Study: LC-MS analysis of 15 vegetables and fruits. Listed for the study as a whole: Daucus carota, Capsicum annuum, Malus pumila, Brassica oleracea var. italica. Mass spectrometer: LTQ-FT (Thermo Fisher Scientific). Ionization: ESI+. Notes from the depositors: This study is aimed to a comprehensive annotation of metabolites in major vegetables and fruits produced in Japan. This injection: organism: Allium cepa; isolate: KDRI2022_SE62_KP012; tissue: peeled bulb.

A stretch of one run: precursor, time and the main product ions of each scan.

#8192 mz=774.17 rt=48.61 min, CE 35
756.00 (100), 627.03 (8), 644.05 (4)

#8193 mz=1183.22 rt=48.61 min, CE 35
940.15 (100), 1080.54 (46), 950.53 (35), 1054.19 (27), 1038.29 (25), 885.35 (23), 832.34 (18), 1048.53 (14), 823.99 (13), 1028.90 (13), 883.64 (13), 988.76 (11), 1157.78 (11), 1047.38 (10), 1164.72 (9), 818.89 (9), 1153.22 (8), 784.44 (8)

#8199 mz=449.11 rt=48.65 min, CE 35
287.05 (100)

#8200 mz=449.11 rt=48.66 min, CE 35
288.01 (100), 287.07 (43)

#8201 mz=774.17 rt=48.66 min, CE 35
756.06 (100), 626.99 (9), 644.00 (4)

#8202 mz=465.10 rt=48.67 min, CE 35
305.17 (100), 303.05 (52), 304.07 (51), 273.09 (8)

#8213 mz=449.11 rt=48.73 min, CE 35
287.03 (100)

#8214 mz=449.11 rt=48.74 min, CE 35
288.06 (100), 287.06 (50)

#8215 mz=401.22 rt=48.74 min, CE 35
342.23 (100), 384.29 (72), 296.15 (34), 158.02 (13), 383.32 (9), 129.95 (6), 298.12 (6)

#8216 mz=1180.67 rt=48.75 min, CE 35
927.17 (100), 1039.48 (90), 974.31 (64), 992.66 (31), 968.32 (23), 915.00 (16), 1157.21 (14), 861.77 (12), 986.76 (12), 1057.83 (11), 993.34 (10), 1106.28 (10), 810.52 (10), 1170.35 (10), 883.51 (9), 804.20 (9), 1058.50 (9), 807.72 (7)

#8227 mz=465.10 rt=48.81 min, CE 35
303.05 (100)

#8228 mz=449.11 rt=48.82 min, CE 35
288.06 (100), 287.08 (40)

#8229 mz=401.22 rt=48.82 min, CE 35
342.23 (100), 384.26 (80), 296.20 (35), 158.07 (11), 383.18 (8), 130.00 (6), 298.20 (6), 357.32 (3)

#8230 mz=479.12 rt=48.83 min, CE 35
317.03 (100), 461.45 (5)

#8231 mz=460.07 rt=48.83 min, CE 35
330.88 (100), 219.06 (87), 348.10 (42), 201.84 (13), 178.93 (13), 161.94 (8), 384.47 (7), 308.14 (6), 385.12 (5), 415.45 (5), 414.23 (4), 339.28 (3), 442.18 (3)

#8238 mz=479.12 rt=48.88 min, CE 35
317.06 (100)

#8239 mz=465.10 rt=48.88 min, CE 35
303.04 (100)

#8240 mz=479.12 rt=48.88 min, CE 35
318.09 (100), 317.09 (46), 462.02 (6)

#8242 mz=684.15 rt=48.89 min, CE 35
555.03 (100), 479.99 (14), 609.08 (11), 380.08 (7), 305.05 (7), 535.10 (4)

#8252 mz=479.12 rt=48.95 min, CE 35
317.08 (100)

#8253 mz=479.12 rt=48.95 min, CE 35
318.10 (100), 317.07 (93)

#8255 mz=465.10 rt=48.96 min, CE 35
303.00 (100)

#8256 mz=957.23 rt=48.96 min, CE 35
929.57 (100), 837.44 (80), 516.04 (60), 730.62 (44)

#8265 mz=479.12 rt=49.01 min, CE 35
318.07 (100), 317.08 (54)

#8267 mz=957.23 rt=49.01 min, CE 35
375.33 (100), 572.48 (97), 779.51 (79), 832.38 (63), 349.11 (55), 679.48 (52), 759.30 (52), 674.29 (52), 928.47 (44), 692.49 (35), 940.06 (35), 840.46 (32), 929.81 (31), 436.22 (26), 646.47 (24), 888.33 (15)

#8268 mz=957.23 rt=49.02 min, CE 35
924.85 (100), 600.44 (66), 939.77 (64), 567.59 (53), 957.31 (49), 730.70 (36), 866.51 (26), 628.62 (22), 733.95 (20), 385.10 (18), 743.33 (12), 761.15 (9), 810.47 (9)

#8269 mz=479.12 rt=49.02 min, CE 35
319.10 (100), 318.10 (52), 317.06 (47)

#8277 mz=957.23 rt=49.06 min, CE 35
939.42 (100), 664.33 (35), 547.29 (33), 688.22 (23), 731.38 (21), 815.55 (21), 388.59 (15)

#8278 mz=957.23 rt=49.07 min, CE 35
719.37 (100), 616.13 (93), 599.03 (83), 574.57 (50), 423.63 (31), 943.79 (25)

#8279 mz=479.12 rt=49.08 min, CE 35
319.05 (100), 318.09 (43), 317.06 (40)

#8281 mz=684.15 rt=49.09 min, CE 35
555.03 (100), 479.96 (12), 608.98 (11), 305.03 (7), 380.12 (7), 535.01 (4)

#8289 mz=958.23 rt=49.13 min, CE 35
537.34 (100), 729.31 (66), 565.35 (59), 941.72 (53), 761.16 (38), 929.43 (36), 633.76 (36), 762.83 (32), 938.74 (23)

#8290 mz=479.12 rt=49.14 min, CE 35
319.07 (100), 318.08 (50), 317.09 (42)

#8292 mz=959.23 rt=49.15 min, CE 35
835.10 (100), 915.61 (84), 940.55 (81), 825.66 (80), 787.72 (69), 824.31 (45), 931.43 (40), 719.71 (39), 941.26 (36), 595.03 (27), 535.17 (26), 873.23 (25), 902.03 (25), 816.64 (24), 466.20 (19), 761.20 (17)

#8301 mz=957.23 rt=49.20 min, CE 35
786.04 (100), 718.40 (71), 597.50 (43), 890.17 (42), 940.56 (33), 816.59 (32), 944.11 (28), 825.77 (27), 930.54 (26), 298.24 (25), 687.49 (23), 534.35 (19), 675.29 (13), 884.40 (13), 644.45 (13), 521.57 (12), 620.23 (11), 914.59 (10)

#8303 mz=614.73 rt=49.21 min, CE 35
596.02 (100), 597.18 (80), 485.21 (66), 484.31 (37), 307.98 (35), 304.26 (32), 373.02 (32), 265.07 (28), 517.23 (28), 501.23 (27), 586.49 (26), 325.48 (25), 516.25 (23), 453.12 (21), 520.54 (21), 572.26 (21), 318.22 (20), 495.35 (20)

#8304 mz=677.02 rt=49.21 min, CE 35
514.80 (100), 658.70 (93), 410.05 (60), 396.37 (50), 517.76 (48), 659.41 (47), 544.13 (46), 514.10 (45), 632.14 (44), 586.99 (40), 381.18 (39), 504.40 (35), 413.40 (34), 640.30 (33), 555.30 (33), 513.38 (32), 478.33 (31), 592.47 (29)

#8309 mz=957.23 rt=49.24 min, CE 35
727.14 (100), 937.17 (95), 589.17 (35), 768.58 (21), 853.11 (20), 529.48 (19)

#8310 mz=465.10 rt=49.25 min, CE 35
304.07 (100), 303.10 (47), 452.08 (6)

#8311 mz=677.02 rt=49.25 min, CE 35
517.47 (100), 658.19 (82), 502.56 (81), 661.26 (78), 513.86 (72), 514.50 (55), 272.01 (46), 211.23 (38), 480.18 (36), 641.57 (36), 417.16 (35), 516.50 (31), 430.87 (30), 271.20 (29), 410.08 (28), 356.42 (28), 496.14 (26), 564.07 (25)

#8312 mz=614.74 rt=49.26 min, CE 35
484.96 (100), 453.21 (82), 597.15 (71), 596.19 (47), 275.08 (33), 434.39 (30), 538.86 (27), 570.14 (25), 576.79 (25), 355.09 (21), 502.22 (20), 447.37 (18), 336.01 (18), 310.50 (17), 347.43 (16), 508.99 (15), 428.11 (14), 340.49 (14)

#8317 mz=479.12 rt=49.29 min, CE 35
317.07 (100)

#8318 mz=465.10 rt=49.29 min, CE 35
303.05 (100)

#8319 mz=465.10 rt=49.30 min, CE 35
304.05 (100), 303.03 (42)

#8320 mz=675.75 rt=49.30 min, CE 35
513.04 (100), 514.04 (81), 210.94 (66), 478.65 (43), 616.20 (35), 303.15 (33), 638.85 (28), 349.25 (25), 658.41 (23), 637.72 (22), 643.51 (19), 530.15 (14), 675.53 (14), 559.09 (13), 500.25 (13), 612.44 (12), 542.89 (11), 657.34 (11)

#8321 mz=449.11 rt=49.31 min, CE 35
287.04 (100)

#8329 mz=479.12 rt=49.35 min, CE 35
317.06 (100)

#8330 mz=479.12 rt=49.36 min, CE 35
318.03 (100), 317.08 (42)

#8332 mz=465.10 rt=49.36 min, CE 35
303.03 (100)

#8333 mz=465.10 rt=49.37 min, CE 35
304.06 (100), 303.08 (46), 452.05 (5)

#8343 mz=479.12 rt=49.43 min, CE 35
317.10 (100)

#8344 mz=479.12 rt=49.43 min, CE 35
318.17 (100), 317.13 (46)

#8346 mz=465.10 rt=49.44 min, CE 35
303.04 (100)

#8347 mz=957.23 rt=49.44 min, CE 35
323.43 (100), 796.28 (81), 510.46 (71), 943.46 (69), 563.32 (69), 537.03 (68), 815.27 (39), 595.42 (34), 660.68 (22), 505.32 (22)

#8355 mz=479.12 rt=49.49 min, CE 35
318.08 (100), 317.11 (55), 462.11 (7)

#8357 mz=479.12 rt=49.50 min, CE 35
319.12 (100), 318.08 (51), 317.07 (29), 463.07 (9), 256.51 (6), 454.03 (4), 287.23 (4), 420.94 (3), 453.43 (3)

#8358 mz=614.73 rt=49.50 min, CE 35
275.02 (100), 453.14 (59), 596.32 (55), 578.69 (30), 497.71 (27), 516.96 (25), 485.15 (21), 415.08 (21), 340.41 (20), 524.13 (20), 597.13 (14), 467.61 (13), 533.40 (11), 569.37 (11), 605.64 (11), 530.23 (11), 470.58 (10), 391.10 (10)

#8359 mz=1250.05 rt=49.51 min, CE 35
1143.48 (100), 1214.06 (67), 1038.16 (54), 940.06 (52), 974.52 (47), 832.62 (27), 908.85 (25), 1039.89 (25), 1147.00 (24), 1154.19 (20), 1046.95 (20), 721.49 (19), 940.77 (18), 1136.72 (17), 784.75 (15), 931.54 (15), 1039.15 (14), 1167.20 (13)

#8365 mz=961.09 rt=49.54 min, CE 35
383.43 (100), 860.66 (48), 798.40 (45), 931.40 (42), 755.32 (41), 903.58 (40), 904.52 (39), 621.40 (34), 437.45 (32), 760.36 (30), 844.41 (29), 567.19 (28), 791.20 (25), 582.29 (23), 935.03 (19), 722.99 (19), 761.37 (16), 912.64 (15)

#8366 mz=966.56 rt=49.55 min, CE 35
805.10 (100), 868.87 (18), 872.18 (17), 871.21 (11), 923.41 (10), 868.07 (10), 643.07 (10), 843.30 (8), 624.37 (7), 487.25 (6), 771.18 (5)
